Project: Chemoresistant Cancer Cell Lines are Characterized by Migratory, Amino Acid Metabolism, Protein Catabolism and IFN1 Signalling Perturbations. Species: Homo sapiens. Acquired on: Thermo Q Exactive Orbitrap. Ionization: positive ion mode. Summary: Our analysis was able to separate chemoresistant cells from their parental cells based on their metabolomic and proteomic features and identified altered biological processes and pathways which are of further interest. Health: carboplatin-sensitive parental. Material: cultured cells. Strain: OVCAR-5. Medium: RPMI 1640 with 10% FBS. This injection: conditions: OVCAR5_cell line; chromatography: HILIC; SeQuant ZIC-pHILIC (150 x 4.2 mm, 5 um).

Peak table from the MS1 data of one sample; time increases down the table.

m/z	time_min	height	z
340.7387	7.58	7.1e5	-
139.0502	7.60	1.1e6	-
248.9752	7.60	1.0e6	-
256.2998	7.60	9.1e5	-
153.8595	7.60	6.0e5	-
195.0765	7.61	7.2e5	-
146.9330	7.61	6.3e5	-
170.0531	7.66	9.7e5	-
144.9667	7.69	2.5e6	-
146.9998	7.69	1.3e6	-
452.8934	7.69	1.1e6	-
170.0617	7.69	9.3e5	-
124.0758	7.69	8.4e5	-
209.1021	7.69	7.6e5	-
170.0692	7.69	7.3e5	-
274.0550	7.70	1.4e6	-
396.2494	7.70	7.8e5	-
450.8957	7.70	6.6e5	-
134.0600	7.72	3.7e6	-
273.0294	7.72	2.5e6	-
361.9621	7.72	2.3e6	-
347.1405	7.72	9.9e5	-
233.8906	7.72	6.8e5	-
209.1651	7.72	6.6e5	-
283.1036	7.73	3.3e6	-
363.9602	7.73	1.9e6	-
275.0276	7.73	1.3e6	-
175.1192	7.73	5.9e5	-
145.0045	7.75	2.4e6	-
196.0778	7.75	1.5e6	-
170.0962	7.75	1.2e6	-
170.0573	7.75	1.0e6	-
170.1087	7.75	9.6e5	-
358.9178	7.75	9.1e5	-
305.0855	7.75	8.2e5	-
103.9506	7.75	5.8e5	-
365.9585	7.75	5.7e5	-
219.0799	7.76	1.2e6	-
244.2634	7.76	1.1e6	-
286.1035	7.76	1.1e6	-
490.8752	7.76	1.0e6	-
762.5898	7.76	6.4e5	-
637.3853	7.78	3.1e6	-
151.8615	7.78	9.1e5	-
360.9156	7.78	7.7e5	-
353.0929	7.78	5.8e5	-
377.1455	7.81	8.3e5	-
733.5556	7.81	6.5e5	-
204.0868	7.81	5.9e5	-
373.2331	7.83	2.1e6	-
638.3879	7.83	1.5e6	-
154.0612	7.83	1.3e6	-
382.2006	7.84	5.6e5	-
331.9885	7.86	8.6e5	-
212.1161	7.86	6.9e5	-
196.0640	7.87	3.5e6	-
172.1162	7.87	9.6e5	-
100.1120	7.87	6.4e5	-
701.4937	7.87	6.4e5	-
505.7111	7.87	5.8e5	-
762.5907	7.87	5.7e5	-
102.0551	7.89	1.6e6	-
95.0605	7.89	1.3e6	-
774.6344	7.89	7.2e5	-
189.1236	7.89	6.2e5	-
244.8785	7.90	1.1e6	-
85.0284	7.90	7.2e5	-
333.8114	7.90	5.7e5	-
222.1233	7.92	1.3e6	-
503.1934	7.92	8.3e5	-
235.8735	7.93	6.6e5	-
397.0807	7.95	7.5e5	-
139.0502	7.95	6.1e5	-
144.9976	7.96	2.9e6	-
312.1300	7.96	2.4e6	-
158.0813	7.96	1.3e6	-
503.7139	7.96	7.8e5	-
728.2087	7.96	6.3e5	-
104.9590	7.98	7.5e5	-
369.9344	7.99	5.7e5	-
313.1337	8.02	7.0e5	-
180.0878	8.02	5.9e5	-
144.9600	8.04	2.9e6	-
146.9575	8.04	1.3e6	-
199.1444	8.04	6.9e5	-
235.8884	8.04	6.3e5	-
220.0781	8.04	5.6e5	-
449.8492	8.05	9.7e5	-
410.1379	8.05	9.0e5	-
772.6212	8.05	7.1e5	-
328.9072	8.05	7.0e5	-
212.1162	8.05	6.7e5	-
178.0862	8.05	6.3e5	-
254.1022	8.07	2.4e6	-
146.9989	8.07	1.3e6	-
490.8761	8.07	8.8e5	-
419.0577	8.07	6.8e5	-
330.9052	8.07	6.1e5	-
151.0615	8.08	1.5e6	-
220.1536	8.08	6.9e5	-
233.8697	8.08	6.2e5	-
123.9549	8.08	6.1e5	-
212.0558	8.08	6.0e5	-
310.1299	8.08	5.7e5	-
360.9162	8.10	8.0e5	-
371.9321	8.10	7.0e5	-
303.0337	8.10	7.0e5	-
401.9427	8.11	8.6e5	-
370.7530	8.11	8.0e5	-
194.0483	8.11	8.0e5	-
472.3771	8.11	6.8e5	-
206.0833	8.13	3.8e6	-
90.0914	8.13	8.2e5	-
419.7729	8.13	6.0e5	-
147.0003	8.14	1.6e6	-
399.9447	8.14	1.1e6	-
286.0170	8.14	1.1e6	-
233.9540	8.14	6.6e5	-
162.0549	8.14	5.7e5	-
164.0920	8.17	7.1e5	-
324.0916	8.17	6.0e5	-
279.1589	8.20	7.1e5	-
142.0862	8.20	6.8e5	-
453.1881	8.22	1.4e6	-
203.1028	8.23	8.7e5	-
331.2544	8.25	9.3e5	-
219.1339	8.25	5.7e5	-
146.9961	8.26	9.1e5	-
413.2880	8.26	8.0e5	-
701.4917	8.26	6.4e5	-
340.7386	8.26	5.7e5	-
467.1962	8.30	2.2e6	-
146.9645	8.30	9.7e5	-
217.0337	8.30	8.7e5	-
242.1127	8.30	8.6e5	-
235.8883	8.30	6.6e5	-
145.0037	8.31	2.4e6	-
144.9374	8.31	1.4e6	-
147.0028	8.31	1.2e6	-
237.1082	8.31	7.8e5	-
184.0606	8.31	7.4e5	-
141.1136	8.33	3.1e6	-
178.0533	8.33	2.8e6	-
175.1192	8.33	6.6e5	-
145.0300	8.34	1.3e6	-
389.9680	8.34	7.3e5	-
154.0500	8.36	1.1e6	-
222.0874	8.37	8.7e5	-
178.0862	8.37	7.2e5	-
193.0443	8.37	6.9e5	-
147.0290	8.37	5.6e5	-
145.0045	8.40	2.7e6	-
197.1286	8.42	2.2e6	-
440.1485	8.42	1.7e6	-
162.0761	8.43	2.0e6	-
156.0768	8.43	1.1e6	-
269.1074	8.43	9.6e5	-
146.0272	8.43	7.3e5	-
178.0336	8.43	6.2e5	-
90.0547	8.45	1.0e6	-
137.0460	8.45	1.0e6	-
171.1490	8.45	7.9e5	-
98.0236	8.46	7.1e5	-
305.1243	8.48	1.5e6	-
251.0775	8.49	2.6e6	-
461.2101	8.49	2.4e6	-
150.1125	8.49	1.1e6	-
235.8885	8.49	7.0e5	-
148.0428	8.51	3.0e6	-
244.0975	8.51	2.6e6	-
463.2085	8.51	1.4e6	-
257.1130	8.51	1.1e6	-
278.9858	8.51	9.6e5	-
180.0577	8.51	6.7e5	-
258.0738	8.52	9.0e5	-
340.7387	8.52	6.3e5	-
441.2266	8.54	3.9e6	1
202.1074	8.54	3.5e6	-
246.1142	8.54	1.5e6	-
324.0917	8.54	1.0e6	-
134.0165	8.54	8.9e5	-
412.1560	8.54	8.5e5	-
265.1761	8.54	6.0e5	-
103.9505	8.54	5.7e5	-
355.1367	8.55	3.6e6	-
594.2088	8.55	2.7e6	1
184.0970	8.55	1.6e6	-
90.0549	8.55	1.5e6	-
213.1233	8.55	5.6e5	-
220.0958	8.57	1.8e6	-
433.2032	8.58	1.9e6	-
220.1403	8.58	1.8e6	-
175.0537	8.58	8.7e5	-
135.0262	8.58	8.4e5	-
267.1731	8.58	7.2e5	-
743.1806	8.60	1.0e6	-
466.2043	8.60	9.9e5	-
136.0310	8.60	9.7e5	-
209.1650	8.60	7.7e5	-
464.2066	8.60	7.1e5	-
